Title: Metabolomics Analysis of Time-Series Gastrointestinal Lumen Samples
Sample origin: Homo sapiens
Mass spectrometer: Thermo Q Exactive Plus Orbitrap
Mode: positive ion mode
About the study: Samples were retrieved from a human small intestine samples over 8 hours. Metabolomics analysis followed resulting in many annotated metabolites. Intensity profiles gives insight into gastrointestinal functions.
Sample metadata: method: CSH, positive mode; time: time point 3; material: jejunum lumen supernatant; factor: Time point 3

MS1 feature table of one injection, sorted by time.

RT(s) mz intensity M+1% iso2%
166 414.3228 4.7e5 25 14
166 442.3544 2.8e5 32 -
166 584.4751 2.4e5 14 -
166 158.0357 1.0e5 - -
166 341.3177 1.5e5 - -
166 124.0874 1.4e5 - -
166 439.3910 1.3e5 - -
166 394.3330 1.3e5 - -
166 533.4330 1.2e5 45 -
167 343.3331 1.8e5 - -
167 196.1810 1.7e5 - -
167 437.3472 1.6e5 - -
167 547.1589 1.5e5 - -
167 198.1965 1.4e5 - -
167 540.4489 2.8e5 - -
167 479.1713 2.3e5 - -
167 480.4068 1.6e5 33 -
167 435.2523 1.1e5 - -
167 214.0641 1.1e5 - -
168 457.3306 1.9e5 28 -
168 288.9232 4.2e5 - -
168 496.4224 2.5e5 29 -
168 220.9352 2.1e5 - -
168 418.3122 2.0e5 32 -
168 356.9107 1.4e5 - -
168 278.8943 1.1e5 - -
168 362.9276 1.1e5 - -
168 252.0468 1.3e5 - -
168 214.0643 1.1e5 - -
169 226.9522 5.7e5 - -
169 452.3962 3.1e5 28 -
170 135.1021 6.6e5 - -
170 349.2129 2.7e5 - -
170 408.3699 2.5e5 - -
170 523.1584 1.8e5 - -
170 393.2003 4.4e5 19 -
170 689.4064 2.4e5 - -
170 403.1560 1.6e5 - -
171 599.4370 6.0e5 44 -
171 627.4363 5.2e5 40 -
171 621.4192 3.1e5 30 -
171 391.2216 2.1e5 - -
171 337.1683 2.1e5 - -
171 364.3434 1.9e5 - -
171 651.4572 1.3e5 - -
171 220.0518 1.2e5 - -
171 377.1546 1.2e5 - -
171 152.9477 1.1e5 - -
171 394.2178 1.0e5 - -
171 319.1956 6.5e5 20 -
171 360.2224 4.8e5 24 -
171 337.2062 4.6e5 23 -
171 298.2752 3.4e5 19 -
171 187.0623 2.8e5 - -
171 286.2750 2.0e5 - -
171 365.2013 1.9e5 - -
171 335.1676 1.8e5 - -
171 125.9867 1.6e5 - -
171 263.2381 1.5e5 - -
171 218.1523 1.4e5 - -
171 405.1562 1.3e5 34 -
171 237.0768 1.2e5 - -
171 217.1056 1.1e5 - -
171 196.0954 1.0e5 - -
171 338.1666 1.0e5 - -
171 493.3266 9.9e4 - -
172 969.7358 7.7e5 59 21
172 496.3415 7.5e5 27 -
172 546.3553 7.2e5 32 -
172 681.5069 7.1e5 43 -
172 395.2572 5.5e5 25 -
172 524.3732 5.0e5 36 -
172 765.5457 4.9e5 46 -
172 544.3398 4.3e5 27 -
172 743.5637 3.9e5 49 -
172 719.5455 3.5e5 49 -
172 214.0301 3.5e5 - -
172 357.3012 3.4e5 22 -
172 320.2573 3.1e5 - -
172 374.3277 3.0e5 - -
172 341.1866 2.7e5 26 -
172 304.2621 2.7e5 - -
172 522.3576 2.6e5 37 -
172 542.3239 2.4e5 34 -
172 210.1107 2.2e5 - -
172 709.4991 1.8e5 - -
172 336.2519 1.8e5 - -
172 520.3426 1.7e5 - -
172 968.7373 1.6e5 - -
172 353.2674 1.4e5 - -
172 318.2418 1.2e5 - -
172 735.5769 1.2e5 - -
172 294.2438 1.1e5 - -
172 339.2907 1.0e5 - -
172 268.2646 1.0e5 - -
172 274.2752 4.7e5 20 -
172 481.3152 3.0e5 25 -
172 455.1711 2.8e5 - -
172 757.3943 1.7e5 - -
172 164.9307 1.7e5 - -
172 297.2632 1.3e5 - -
172 415.2129 1.0e5 - -
173 443.2163 2.1e5 - -
173 348.2910 1.9e5 - -
173 214.1162 1.1e5 - -
173 437.1974 1.1e5 - -
173 135.1020 5.3e5 - -
173 214.0615 1.0e5 - -
174 214.1461 6.0e5 12 -
174 359.3282 1.0e5 - -
174 343.3331 2.6e5 - -
175 444.3812 5.3e5 29 -
175 417.3701 1.8e5 - -
175 227.2124 1.7e5 - -
175 175.1488 1.6e5 - -
175 270.2438 7.6e5 20 -
175 250.1788 6.0e5 15 -
175 209.1547 3.3e5 - -
175 244.1917 3.1e5 - -
175 459.4174 2.9e5 - -
175 208.1707 2.9e5 - -
175 424.2841 2.7e5 24 -
175 173.1333 2.1e5 - -
175 193.1596 1.9e5 - -
175 214.1130 1.6e5 - -
175 191.1435 1.6e5 - -
175 211.1704 1.5e5 - -
176 460.2708 1.8e5 - -
176 554.1783 1.2e5 - -
176 239.1496 1.1e5 - -
176 196.1190 1.0e5 - -
177 379.2832 1.1e5 - -
178 214.1500 4.9e5 - -
178 198.1968 1.3e5 - -
178 135.1021 6.4e5 - -
178 711.5771 3.6e5 45 -
178 383.2569 2.2e5 - -
178 719.5637 2.1e5 54 -
178 345.3013 2.0e5 - -
178 497.2415 1.6e5 - -
178 429.2543 1.5e5 - -
178 158.0353 1.1e5 - -
178 294.9400 1.0e5 - -
179 288.9232 5.4e5 - -
179 278.8943 1.7e5 - -
179 327.2905 1.3e5 - -
179 456.3487 1.7e5 - -
179 352.8989 1.1e5 - -
180 131.1629 3.6e5 - -
180 188.0551 2.3e5 - -
180 158.9647 1.4e5 - -
180 214.1465 5.4e5 - -
180 716.4752 1.6e5 - -
180 430.9153 1.5e5 - -
180 214.1130 1.5e5 - -
180 721.4312 1.4e5 - -
180 218.9206 1.2e5 - -
181 216.9236 2.9e5 - -
181 602.4653 2.8e5 - -
181 545.3817 1.9e5 - -
181 214.0679 1.3e5 - -
181 426.3590 1.2e5 - -
181 225.2101 1.2e5 - -
181 226.9522 6.9e5 - -
181 588.4493 5.0e5 35 -
181 220.9351 2.4e5 - -
181 559.3976 2.4e5 - -
181 414.2712 1.7e5 - -
181 138.1282 1.4e5 - -
181 439.3219 1.2e5 - -
181 420.8864 1.2e5 - -
181 424.8982 1.1e5 - -
182 356.9107 2.5e5 - -
182 346.8822 1.3e5 - -
182 214.0297 3.1e5 - -
182 362.9276 2.4e5 - -
182 424.2840 1.6e5 - -
183 430.3657 4.9e5 43 -
183 250.1789 4.9e5 - -
183 270.2437 6.0e5 17 -
183 193.1595 2.9e5 - -
183 459.4175 2.7e5 - -
183 497.2417 2.7e5 31 -
183 175.1488 2.2e5 - -
183 209.1548 1.9e5 - -
183 266.1735 1.9e5 - -
183 211.1704 1.7e5 - -
183 208.1707 1.5e5 - -
183 181.1594 1.5e5 - -
183 686.5440 1.1e5 - -
183 227.2126 1.1e5 - -
183 191.1436 1.1e5 - -
183 196.1189 1.0e5 - -
183 197.1683 9.9e4 - -
183 429.2539 2.9e5 - -
183 784.6870 2.6e5 41 -
183 328.3222 1.7e5 - -
183 798.7033 1.7e5 - -
183 388.3952 1.6e5 - -
183 503.2589 1.5e5 - -
183 855.5790 1.4e5 - -
183 511.2850 1.4e5 31 -
183 336.2521 1.3e5 - -
183 220.1683 1.1e5 - -
184 713.6120 6.7e5 - -
184 253.2537 4.5e5 21 -
184 773.5479 2.9e5 - -
184 642.5170 2.4e5 - -
184 1085.8395 1.9e5 - -
184 369.3525 1.2e5 - -
184 281.2681 1.0e5 - -
184 236.1686 6.3e5 - -
184 740.5488 5.4e5 - -
184 140.0687 5.4e5 - -
184 496.3415 5.0e5 27 -
184 383.2572 4.0e5 27 -
184 522.3574 1.9e5 - -
184 271.2642 1.9e5 - -
184 196.1598 1.8e5 - -
184 390.3592 1.5e5 - -
184 324.2910 1.4e5 - -
184 297.2630 1.4e5 - -
184 735.5375 1.4e5 - -
184 218.1522 1.0e5 - -
184 178.1345 1.0e5 - -
184 158.0198 1.0e5 - -
185 436.2744 3.7e5 9 -
185 552.4046 3.5e5 40 -
185 598.4911 2.8e5 - -
185 493.2295 1.3e5 - -
185 419.2160 1.3e5 - -
185 425.2423 1.2e5 - -
185 225.1969 1.1e5 - -
185 332.2961 2.8e5 - -
185 689.4974 1.4e5 - -
185 565.2296 1.2e5 - -
185 294.2440 1.2e5 - -
186 460.2711 1.4e5 - -
186 198.1964 1.1e5 - -
186 214.0363 3.8e5 - -
186 554.4645 3.6e5 37 -
186 395.2783 3.0e5 - -
186 341.3177 1.9e5 - -
186 196.1619 1.5e5 - -
186 441.3360 1.4e5 - -
187 451.3046 3.6e5 31 -
187 474.3807 2.2e5 34 -
187 645.4680 1.6e5 - -
187 178.1233 1.1e5 - -
187 446.3492 3.4e5 - -
187 510.4383 3.1e5 30 -
187 623.4553 2.0e5 57 -
187 297.2914 1.0e5 - -
187 196.1211 1.0e5 - -
187 122.0968 1.0e5 - -
187 158.1910 9.9e4 - -
188 214.0712 2.7e5 - -
188 435.3235 1.7e5 - -
188 466.4120 4.0e5 25 -
188 220.9351 2.5e5 - -
188 429.2417 1.9e5 - -
188 164.9307 1.1e5 - -
188 252.0467 1.1e5 - -
188 414.8700 1.0e5 - -
189 579.4287 2.5e5 - -
189 430.9153 2.3e5 - -
189 135.1021 5.8e5 - -
189 288.9232 4.3e5 - -
189 422.3857 2.3e5 - -
189 352.8991 1.5e5 - -
189 214.1163 1.5e5 - -
189 225.2101 1.3e5 - -
189 218.9206 1.2e5 - -
189 385.2364 1.1e5 - -
189 216.9235 3.2e5 - -
189 362.9276 2.6e5 - -
189 356.9107 2.2e5 - -
189 278.8944 1.7e5 - -
189 424.8983 1.6e5 - -
189 557.4157 1.6e5 71 -
189 420.8868 1.5e5 - -
189 294.9402 1.2e5 - -
189 507.3333 9.9e4 - -
190 378.3590 1.9e5 - -
190 535.4025 1.6e5 80 -
190 158.9647 1.6e5 - -
190 153.1392 1.3e5 - -
190 158.0351 9.9e4 - -
190 301.1956 1.3e5 - -
190 214.1131 1.2e5 - -
190 315.2113 1.0e5 - -
191 356.2808 5.4e5 - -
191 557.2698 5.1e5 - -
191 249.1857 4.7e5 - -
191 284.2958 7.6e5 - -
191 214.0303 4.8e5 - -
191 363.2542 4.5e5 - -
191 551.2527 4.4e5 - -
191 561.4201 4.1e5 - -
191 575.4352 3.4e5 - -
191 350.2553 3.0e5 - -
191 334.2367 1.6e5 - -
192 443.3498 5.1e5 - -
192 496.3416 4.2e5 - -
192 881.5698 3.0e5 - -
192 496.2971 2.9e5 - -
192 877.5579 2.8e5 - -
192 506.2724 2.8e5 - -
192 522.3576 1.3e5 - -
192 236.1685 7.8e5 - -
192 460.3457 5.5e5 - -
192 465.3008 5.4e5 - -
192 405.3198 4.5e5 - -
192 840.6403 4.3e5 - -
192 693.4997 2.6e5 - -
192 318.2417 2.6e5 - -
192 1224.8907 1.5e5 - -
192 415.2133 1.0e5 - -
193 1225.8908 6.7e5 90 19
193 811.5723 3.1e5 66 -
193 396.3486 3.1e5 - -
193 844.5998 2.4e5 - -
193 210.1108 2.0e5 - -
193 216.0800 1.1e5 - -
194 486.4168 6.0e5 - -
194 214.1503 4.9e5 - -
194 472.4016 2.1e5 - -
194 198.1773 2.1e5 - -
195 139.1235 6.3e5 - -
195 151.0971 2.0e5 - -
195 341.3177 1.9e5 - -
195 430.9152 1.7e5 - -
195 356.9109 1.7e5 - -
195 213.2285 1.5e5 - -
195 214.9578 1.4e5 - -
195 214.1165 1.1e5 - -
195 429.2417 4.6e5 30 -
195 288.9231 3.6e5 - -
195 362.9277 2.8e5 - -
195 220.9352 1.9e5 - -
195 214.1129 1.8e5 - -
195 294.9403 1.5e5 - -
196 310.3117 2.6e5 - -
196 343.3333 2.3e5 - -
196 196.1598 1.4e5 - -
196 138.1283 1.4e5 - -
196 457.2886 1.6e5 - -
196 359.3282 1.4e5 - -
196 312.2547 1.1e5 - -
196 214.0645 1.0e5 - -
197 489.2817 7.0e5 - -
197 180.1602 1.5e5 - -
197 228.1969 1.3e5 - -
197 607.3602 1.2e5 - -
197 518.3235 4.6e5 32 -
197 210.1107 3.4e5 - -
197 609.4856 2.7e5 - -
197 391.2559 2.0e5 - -
197 241.1744 1.9e5 - -
197 167.0347 1.6e5 - -
197 497.3450 1.4e5 - -
197 394.2947 1.4e5 - -
197 214.0680 1.4e5 - -
197 297.2631 1.3e5 - -
197 542.3241 1.3e5 - -
197 725.5324 1.2e5 - -
197 152.9477 1.2e5 - -
197 352.2471 1.1e5 - -
197 268.2277 1.0e5 - -
198 140.0687 7.1e5 - -
198 280.2646 6.9e5 19 -
198 389.1989 4.4e5 - -
198 282.2802 4.4e5 21 -
198 395.2157 4.0e5 14 -
198 320.2572 3.7e5 14 -
198 304.2621 3.6e5 - -
198 631.4670 2.5e5 43 -
198 546.3551 2.5e5 - -
198 390.2807 2.4e5 - -
198 362.2380 2.0e5 - -
198 603.4683 1.9e5 - -
198 391.3158 1.9e5 - -
198 294.2440 1.8e5 - -
198 524.3730 1.8e5 - -
198 321.2114 1.7e5 - -
198 544.3397 1.7e5 - -
198 164.9307 1.6e5 - -
198 401.3752 1.6e5 - -
198 298.2752 1.6e5 - -
198 196.0954 1.5e5 - -
198 339.2221 1.5e5 - -
198 167.1549 1.4e5 - -
198 218.1523 1.3e5 - -
198 286.2751 1.2e5 - -
198 357.3375 6.5e5 21 -
198 279.3056 4.9e5 - -
198 538.4257 2.2e5 23 -
198 457.1865 1.9e5 - -
198 525.1747 1.5e5 - -
198 380.2107 1.2e5 - -
